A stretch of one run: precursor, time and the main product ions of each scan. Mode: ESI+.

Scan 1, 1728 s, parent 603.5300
135.0769 <10> | 137.1160 <2> | 149.1007 <7> | 151.1445 <5> | 163.1149 <5> | 165.1300 <4> | 247.2096 <26> | 265.2247 <100> | 321.2760 <17> | 339.2924 <27> | 511.4583 <3> | 529.4951 <18> | 547.5473 <4>

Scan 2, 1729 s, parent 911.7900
600.7231 <2> | 603.7023 <3> | 604.7600 <7> | 605.7537 <6> | 606.7455 <12> | 626.0794 <39> | 626.9270 <58> | 627.7635 <52> | 628.6267 <100> | 629.5710 <9> | 654.7382 <4>

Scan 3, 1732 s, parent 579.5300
123.1119 <17> | 137.1274 <21> | 151.1423 <13> | 165.1822 <13> | 221.2332 <12> | 239.2604 <100> | 240.2489 <15> | 248.2647 <7> | 249.2700 <12> | 265.2864 <37> | 266.3038 <36> | 267.2665 <69> | 313.2867 <9> | 504.5610 <7>

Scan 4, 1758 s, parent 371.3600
135.1381 <31> | 149.1660 <30> | 161.1731 <38> | 176.1792 <32> | 204.1920 <34> | 215.1813 <34> | 216.1934 <39> | 243.2498 <43> | 244.2296 <100> | 258.2667 <58> | 259.2773 <35> | 260.2986 <65> | 274.2955 <48> | 288.2873 <53>

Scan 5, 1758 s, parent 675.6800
305.2288 <87> | 306.2258 <100> | 307.2550 <36> | 369.4014 <4> | 370.4236 <4> | 371.3456 <4> | 657.7173 <2> | 658.5718 <2>

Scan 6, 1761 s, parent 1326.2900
673.7166 <100> | 674.7267 <37> | 675.8632 <21> | 956.9330 <27> | 999.2183 <32> | 1045.9006 <27> | 1086.9012 <30> | 1139.6484 <32> | 1190.3192 <25> | 1263.6400 <29> | 1266.2922 <51> | 1267.0902 <27> | 1281.0483 <36> | 1308.7345 <77>

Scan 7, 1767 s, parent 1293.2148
1039.9209 <25> | 1041.9580 <45> | 1059.8547 <14> | 1101.9135 <21> | 1110.1460 <15> | 1111.9363 <12> | 1189.1907 <10> | 1232.5474 <10> | 1233.3965 <20> | 1234.4725 <12> | 1238.1024 <20> | 1255.9911 <22> | 1275.0198 <100> | 1276.0294 <11>

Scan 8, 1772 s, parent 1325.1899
677.5814 <25> | 985.9561 <25> | 989.7108 <26> | 990.8474 <32> | 1068.7285 <23> | 1193.4753 <22> | 1209.3140 <23> | 1239.8176 <47> | 1265.4578 <40> | 1289.5076 <28> | 1295.2992 <50> | 1307.0616 <100> | 1309.4089 <20> | 1313.2482 <27>

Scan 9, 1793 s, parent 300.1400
199.0727 <56> | 200.1580 <22> | 240.2049 <22> | 241.1858 <7> | 243.1098 <5> | 254.1649 <8> | 257.2880 <7> | 258.2196 <7> | 264.2102 <9> | 265.2001 <10> | 272.2223 <8> | 281.1729 <14> | 282.2153 <92> | 283.1677 <100>

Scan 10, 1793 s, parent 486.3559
106.0497 <39> | 129.0918 <34> | 187.1327 <51> | 205.0441 <35> | 225.1414 <36> | 255.2312 <73> | 265.1425 <49> | 280.0626 <34> | 283.2646 <100> | 311.2950 <59> | 329.1732 <86> | 343.1262 <82> | 343.2188 <81> | 401.2241 <41>

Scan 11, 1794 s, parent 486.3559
283.2842 <8> | 398.3944 <5> | 399.2348 <100> | 401.1155 <17> | 423.1711 <5> | 425.3838 <6> | 426.2801 <12> | 428.2841 <12> | 440.3571 <5> | 450.0764 <6> | 451.2633 <9> | 467.3380 <10> | 468.3463 <53> | 469.2690 <51>

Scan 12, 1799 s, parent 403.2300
283.2402 <100> | 284.2462 <21> | 313.3351 <2> | 329.1083 <21> | 361.2175 <2> | 384.2887 <4> | 385.3029 <10> | 386.2800 <2>

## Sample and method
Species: Homo sapiens
Mass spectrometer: LTQ Velos ETD
Preparation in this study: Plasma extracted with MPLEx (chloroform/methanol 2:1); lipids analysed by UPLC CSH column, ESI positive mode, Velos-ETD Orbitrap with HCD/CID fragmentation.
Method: LC-MS/MS lipidomics, positive mode
Material: blood plasma
Study: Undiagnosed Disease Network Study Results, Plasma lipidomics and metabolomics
